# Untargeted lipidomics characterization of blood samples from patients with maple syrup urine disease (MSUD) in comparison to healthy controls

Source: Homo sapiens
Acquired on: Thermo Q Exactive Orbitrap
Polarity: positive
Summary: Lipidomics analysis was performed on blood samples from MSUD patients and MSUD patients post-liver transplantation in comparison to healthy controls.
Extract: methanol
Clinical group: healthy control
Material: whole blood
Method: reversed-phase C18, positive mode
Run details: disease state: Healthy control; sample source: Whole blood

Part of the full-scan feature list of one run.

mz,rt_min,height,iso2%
500.2749,1.29,1.5e5,-
332.3310,1.29,1.4e5,-
524.2749,1.29,1.0e5,-
516.2492,1.29,5.6e4,-
540.2479,1.29,4.4e4,-
546.3992,1.29,3.6e4,-
221.1231,1.29,1.8e4,-
416.3737,1.29,1.6e4,-
154.0863,1.29,1.5e4,-
628.1949,1.29,1.4e4,-
508.3399,1.32,1.6e5,-
313.1434,1.32,9.6e4,-
776.5715,1.32,5.2e4,-
269.2475,1.32,4.9e4,-
492.3650,1.32,3.1e4,-
514.3761,1.32,2.5e4,-
368.2642,1.32,2.3e4,-
580.4159,1.32,2.0e4,-
360.1804,1.32,1.8e4,-
209.1537,1.32,1.3e4,-
267.1719,1.34,1.2e5,-
688.5201,1.34,8.7e4,-
732.5459,1.34,6.4e4,-
354.2762,1.34,4.3e4,-
386.2726,1.34,3.1e4,-
396.2870,1.34,2.7e4,-
536.3893,1.34,2.5e4,-
922.6669,1.34,2.3e4,-
199.9991,1.34,2.2e4,-
335.1254,1.34,2.2e4,-
558.4027,1.34,2.1e4,-
228.1596,1.34,1.8e4,-
368.2914,1.34,1.7e4,-
394.3016,1.34,1.7e4,-
315.1784,1.34,1.7e4,-
486.3562,1.34,1.7e4,-
232.1544,1.34,1.6e4,-
138.0914,1.36,2.7e5,-
644.4943,1.36,1.1e5,-
241.0861,1.36,4.5e4,-
251.1275,1.36,1.7e4,-
1095.6275,1.38,2.1e5,23
548.3176,1.38,1.8e5,-
600.4681,1.38,1.6e5,-
399.3579,1.38,5.6e4,-
556.4412,1.40,2.4e5,-
258.2790,1.40,2.0e5,-
878.6403,1.40,5.9e4,-
604.4077,1.40,4.3e4,-
791.5914,1.40,3.4e4,-
612.1832,1.40,3.0e4,-
343.1541,1.40,2.8e4,-
314.2770,1.40,2.8e4,-
331.0021,1.40,2.7e4,-
240.2323,1.40,2.5e4,-
272.2584,1.40,2.4e4,-
699.2551,1.40,2.3e4,-
241.2163,1.40,2.2e4,-
237.1486,1.40,2.1e4,-
462.3423,1.40,1.9e4,-
143.0554,1.40,1.8e4,-
602.4283,1.40,1.7e4,-
833.2403,1.40,1.7e4,-
282.2789,1.42,2.6e5,-
578.3294,1.42,2.5e5,-
478.3293,1.42,2.4e5,-
300.2895,1.42,2.3e5,-
512.4155,1.42,2.3e5,-
1111.5090,1.42,2.1e5,-
464.3136,1.42,1.8e5,-
184.0731,1.42,1.6e5,-
600.3264,1.42,1.4e5,-
246.1372,1.42,6.5e4,-
834.6140,1.42,6.1e4,-
281.2950,1.42,5.2e4,-
624.2360,1.42,3.5e4,-
635.4125,1.42,3.0e4,-
281.2475,1.42,2.5e4,-
139.0948,1.42,2.5e4,-
153.1023,1.42,2.5e4,-
1054.2957,1.42,2.2e4,-
193.1224,1.42,2.1e4,-
170.1733,1.42,1.9e4,-
269.1748,1.42,1.8e4,-
196.1262,1.42,1.7e4,-
504.3082,1.44,2.6e5,-
468.3892,1.44,1.9e5,-
341.3048,1.44,1.7e5,-
548.2960,1.44,1.7e5,-
290.2690,1.44,2.8e4,-
470.3503,1.44,2.7e4,-
185.1173,1.44,1.9e4,-
286.2740,1.44,1.8e4,-
200.1646,1.44,1.7e4,-
262.1649,1.44,1.6e4,-
284.3310,1.47,2.7e5,-
476.2746,1.47,1.9e5,-
610.3346,1.47,1.4e5,-
313.2735,1.47,1.3e5,-
521.4199,1.47,1.0e5,-
436.2823,1.47,9.1e4,-
790.5880,1.47,7.0e4,-
261.1546,1.47,1.7e4,-
208.1334,1.47,1.7e4,-
246.2428,1.47,1.6e4,-
402.3578,1.49,2.7e5,-
580.4081,1.49,2.5e5,-
702.5359,1.49,1.6e5,-
339.2893,1.49,1.6e5,-
424.3630,1.49,1.5e5,-
369.1248,1.49,3.5e4,-
403.2325,1.49,2.8e4,-
242.1237,1.49,2.3e4,-
156.0768,1.49,1.6e4,-
922.6656,1.49,1.6e4,-
658.5098,1.51,2.1e5,-
302.3053,1.51,1.9e5,-
326.3781,1.51,1.6e5,-
372.3471,1.51,1.5e5,-
552.3291,1.51,1.0e5,-
380.3369,1.51,5.7e4,-
539.4305,1.51,5.2e4,-
139.0755,1.51,2.7e4,-
277.2163,1.51,2.3e4,-
162.0762,1.51,1.8e4,-
167.0340,1.51,1.5e4,-
614.4837,1.53,2.6e5,8
572.3710,1.53,2.2e5,-
309.2421,1.53,5.8e4,-
622.4082,1.53,4.3e4,-
421.3524,1.53,2.7e4,-
286.3103,1.53,2.6e4,-
319.2843,1.53,2.4e4,-
188.1282,1.53,2.2e4,-
336.3108,1.53,2.1e4,-
262.1500,1.53,1.7e4,-
502.2906,1.55,1.7e5,-
652.3822,1.55,1.2e5,-
503.3343,1.55,4.3e4,-
591.3867,1.55,3.4e4,-
476.3583,1.55,2.7e4,-
242.2842,1.55,2.3e4,-
223.1693,1.55,2.2e4,-
253.1802,1.55,1.7e4,-
619.1854,1.55,1.6e4,-
504.3422,1.57,1.5e5,-
388.2882,1.57,1.4e5,-
636.4235,1.57,1.2e5,-
199.9991,1.57,2.2e4,-
429.2404,1.57,1.9e4,-
714.1539,1.57,1.9e4,-
440.3734,1.60,1.5e5,-
706.4657,1.60,1.0e5,-
336.3262,1.60,4.5e4,-
173.0784,1.60,4.1e4,-
670.3806,1.60,3.2e4,-
464.3735,1.60,2.6e4,-
351.0994,1.60,2.3e4,-
261.1099,1.60,1.9e4,-
269.1371,1.60,1.9e4,-
430.3896,1.60,1.7e4,-
441.3182,1.62,1.1e5,-
506.3616,1.62,1.1e5,-
463.1309,1.62,6.9e4,-
368.3526,1.62,6.9e4,-
480.1576,1.62,5.5e4,-
580.3617,1.62,4.5e4,-
495.4045,1.62,3.6e4,-
311.1469,1.62,2.0e4,-
468.3090,1.64,1.9e5,-
379.2380,1.64,1.8e5,-
1123.6602,1.64,1.5e5,-
506.3247,1.64,9.8e4,-
562.8349,1.64,9.7e4,-
360.3627,1.64,7.4e4,-
450.2770,1.64,5.2e4,-
459.3081,1.64,4.9e4,-
327.2305,1.64,2.4e4,-
832.2405,1.64,1.7e4,-
225.1599,1.64,1.5e4,-
251.0468,1.66,9.2e4,-
716.5535,1.66,6.9e4,-
760.5795,1.66,6.4e4,-
352.3210,1.66,4.6e4,-
443.3345,1.66,3.6e4,-
363.1716,1.66,2.3e4,-
394.3529,1.68,2.6e5,-
450.3554,1.68,2.3e5,-
672.5256,1.68,1.3e5,-
684.3965,1.68,1.3e5,-
350.3266,1.68,1.1e5,-
377.3263,1.68,8.6e4,-
311.2564,1.68,6.3e4,-
399.3084,1.68,5.1e4,-
311.1042,1.68,4.8e4,-
415.2821,1.68,4.5e4,-
289.2738,1.68,3.9e4,-
253.1433,1.68,2.2e4,-
772.2740,1.68,2.1e4,-
271.2269,1.68,2.1e4,-
